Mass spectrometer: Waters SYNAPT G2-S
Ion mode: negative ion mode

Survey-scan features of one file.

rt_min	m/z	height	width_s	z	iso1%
6.91	786.230	5.8e3	7	1	34
6.96	510.252	6.2e3	5	-	-
6.96	174.956	5.7e3	57	-	-
6.96	248.960	4.2e3	56	-	-
6.99	496.272	6.7e4	4	1	24
6.99	564.259	6.3e3	4	1	29
7.00	498.288	3.3e4	5	1	28
7.00	573.189	8.5e3	8	1	21
7.00	329.173	4.5e3	4	-	-
7.02	369.228	3.7e5	4	1	17
7.02	437.215	9.3e4	4	1	18
7.02	505.202	1.4e4	4	1	24
7.02	647.342	1.4e4	4	1	34
7.02	427.186	4.2e3	4	-	-
7.02	715.329	4.1e3	4	-	-
7.04	203.065	1.4e4	5	1	13
7.04	162.026	1.0e4	5	1	10
7.06	171.103	4.0e3	4	-	-
7.06	239.090	3.9e3	4	-	-
7.07	496.273	3.7e4	4	1	26
7.07	731.383	9.0e3	6	1	39
7.07	564.259	4.8e3	5	1	29
7.11	165.979	2.0e5	6	1	7
7.11	487.236	4.7e4	4	1	22
7.11	509.218	1.0e4	6	1	29
7.11	561.308	5.8e3	10	1	34
7.12	134.007	7.2e3	6	1	9
7.14	647.342	1.5e4	4	1	32
7.14	569.332	6.6e3	5	-	-
7.14	715.329	5.3e3	5	-	-
7.17	515.267	6.0e3	5	1	31
7.17	487.305	4.5e3	6	1	34
7.20	269.045	3.7e4	4	1	13
7.22	369.228	1.4e4	7	1	20
7.22	112.986	5.6e3	56	-	-
7.22	437.215	4.8e3	7	1	22
7.27	517.283	5.4e3	5	1	30
7.31	498.288	2.2e5	5	1	25
7.31	566.275	2.4e4	5	1	28
7.31	634.262	4.3e3	5	1	33
7.32	215.129	5.7e3	4	-	-
7.37	649.357	2.0e4	5	1	39
7.37	717.345	5.8e3	6	1	39
7.39	517.316	4.3e3	4	1	32
7.40	647.343	4.7e3	5	1	45
7.42	498.288	2.9e5	4	1	24
7.42	566.275	2.4e4	4	1	28
7.42	634.263	5.1e3	4	1	34
7.44	369.227	9.4e3	7	1	21
7.44	437.215	4.7e3	5	1	22
7.46	531.299	1.2e4	6	1	29
7.47	242.176	4.3e3	4	-	-
7.49	661.357	1.2e4	5	1	36
7.49	295.609	8.6e3	13	2	35
7.49	663.372	7.6e3	5	1	35
7.49	313.119	4.8e3	5	-	-
7.49	729.344	4.2e3	5	-	-
7.51	285.126	2.7e4	6	1	15
7.51	553.336	5.4e3	4	1	39
7.57	149.061	4.9e3	4	-	-
7.57	217.048	4.2e3	3	-	-
7.59	329.233	2.1e4	5	1	18
7.59	397.220	5.7e3	4	1	19
7.60	501.321	1.2e4	4	1	34
7.60	569.309	7.5e3	4	1	31
7.62	353.233	5.3e4	4	1	18
7.62	421.220	1.7e4	4	-	-
7.62	355.248	8.0e3	4	1	17
7.62	487.306	6.7e3	5	1	28
7.66	407.280	7.6e4	4	1	22
7.66	475.267	2.9e4	4	1	28
7.66	464.301	7.6e3	4	-	-
7.66	275.026	7.2e3	4	-	-
7.66	543.255	6.1e3	4	1	34
7.66	443.171	6.0e3	3	-	-
7.67	647.342	2.6e4	5	1	36
7.67	715.328	7.2e3	5	1	43
7.69	767.456	6.0e3	4	1	48
7.72	269.139	6.7e3	5	1	15
7.72	471.241	6.1e3	5	1	25
7.72	337.126	4.8e3	4	-	-
7.74	545.314	2.2e4	6	1	29
7.74	419.204	2.0e4	5	1	22
7.74	315.196	1.9e4	5	1	20
7.74	333.207	1.8e4	5	1	20
7.74	351.217	1.1e4	5	1	26
7.74	271.206	9.1e3	5	1	19
7.75	453.284	7.1e3	4	-	-
7.75	369.227	4.7e3	9	1	25
7.75	229.144	4.1e3	3	-	-
7.77	421.219	5.2e3	8	1	32
7.77	353.232	4.6e3	4	1	24
7.77	647.379	3.8e3	5	1	44
7.79	317.212	8.9e3	4	1	23
7.80	296.617	1.8e5	13	2	28
7.80	616.221	2.3e4	14	1	28
7.80	661.355	5.6e3	5	1	48
7.80	496.273	4.8e3	14	1	29
7.80	594.239	4.3e3	14	1	40
7.82	443.170	1.3e4	6	1	24
7.82	283.110	9.9e3	5	1	11
7.86	407.280	3.7e5	5	1	21
7.86	475.267	9.4e4	5	1	24
7.86	405.264	6.2e4	5	1	22
7.86	453.285	3.0e4	5	1	22
7.86	543.254	1.6e4	5	1	25
7.86	659.342	1.2e4	5	1	39
7.86	473.251	1.2e4	5	-	-
7.86	611.240	8.4e3	5	1	28
7.86	835.529	4.2e3	5	-	-
7.87	312.125	1.0e4	6	1	18
7.92	471.310	3.8e3	6	1	32
7.94	957.501	4.9e3	3	-	-
7.94	647.341	4.4e3	4	1	37
7.95	315.136	8.6e3	6	1	17
7.99	405.264	3.0e4	3	1	23
7.99	473.251	9.3e3	3	1	27
7.99	149.061	4.2e3	4	-	-
8.02	941.509	1.1e5	4	1	43
8.02	1009.495	1.9e4	4	-	-
8.02	293.179	1.2e4	6	1	13
8.02	267.114	9.2e3	4	-	-
8.06	269.131	4.2e4	10	1	13
8.06	353.233	5.7e3	5	1	25
8.08	501.321	8.1e3	6	-	-
8.14	633.362	5.3e3	4	1	38
8.14	515.303	4.4e3	8	1	37
8.15	149.061	4.0e3	4	-	-
8.15	243.160	3.8e3	6	-	-
8.17	405.264	4.0e4	4	1	23
8.17	911.498	3.4e4	4	1	46
8.17	473.251	1.5e4	4	1	27
8.17	451.270	1.4e4	4	1	26
8.17	979.484	5.2e3	3	-	-
8.19	795.451	1.4e4	4	1	39
8.20	376.176	1.5e4	4	-	-
8.20	251.132	5.1e3	7	1	11
8.22	209.155	1.0e5	5	1	12
8.22	321.132	5.0e4	5	-	-
8.22	631.347	2.1e4	5	1	41
8.22	529.277	2.1e4	3	-	-
8.22	699.334	5.8e3	7	1	34
8.28	411.305	1.2e6	5	1	22
8.28	407.280	6.8e5	5	1	21
8.28	479.292	9.7e4	5	1	24
8.28	475.267	4.5e4	5	1	31
8.28	410.298	1.8e4	3	-	-
8.28	547.278	1.4e4	6	-	-
8.28	617.272	1.3e4	5	1	29
8.28	843.579	1.1e4	5	-	-
8.28	909.558	6.9e3	3	1	55
8.28	816.568	4.1e3	6	1	37
8.30	543.254	9.3e3	6	1	20
8.34	293.086	2.5e4	4	1	17
8.34	261.115	1.1e4	4	-	-
8.37	395.310	1.2e6	4	1	22
8.37	463.297	1.6e5	4	1	22
8.37	441.315	8.0e4	4	1	22
8.37	535.227	1.3e4	3	-	-
8.37	531.284	1.3e4	5	1	31
8.37	453.269	8.3e3	3	-	-
8.37	617.271	8.1e3	5	1	34
8.37	599.270	5.4e3	5	-	-
8.37	495.234	4.3e3	3	-	-
8.39	391.284	1.6e4	4	-	-
8.39	525.279	6.7e3	18	-	-
8.40	645.326	7.8e3	5	1	43
8.42	333.207	5.7e3	5	-	-
8.42	315.196	5.0e3	8	1	20
8.42	401.194	4.1e3	6	-	-
8.45	261.114	6.0e3	6	-	-
8.45	263.168	4.0e3	13	1	15
8.47	267.113	1.1e4	6	-	-
8.48	499.305	6.4e3	4	1	35
8.48	295.158	4.7e3	6	-	-
8.48	569.270	3.9e3	15	1	36
8.50	631.347	3.3e4	4	1	34
8.50	699.334	7.0e3	4	1	38
8.50	455.315	5.5e3	3	-	-
8.54	265.148	2.9e5	5	1	10
8.54	333.135	7.3e3	5	1	16
8.55	595.287	5.4e4	5	1	28
8.57	643.287	1.9e4	4	1	29
8.59	619.287	3.2e5	5	1	26
8.59	687.274	1.1e4	5	1	37
8.59	408.221	8.4e3	5	1	28
8.60	267.114	9.6e3	4	-	-
8.63	297.153	5.1e4	10	1	16
8.67	374.245	9.0e4	3	1	20
8.67	629.332	2.3e4	4	1	33
8.67	360.221	6.8e3	5	1	20
8.67	395.310	5.4e3	4	-	-
8.67	697.319	5.1e3	3	-	-
8.68	619.288	1.9e5	5	1	26
8.68	595.288	2.8e4	5	1	31
8.70	321.210	8.6e3	6	1	24
8.70	277.145	4.5e3	6	-	-
8.70	695.319	3.9e3	6	1	44
8.72	116.929	1.5e4	85	-	-
8.72	645.302	5.5e3	5	1	35
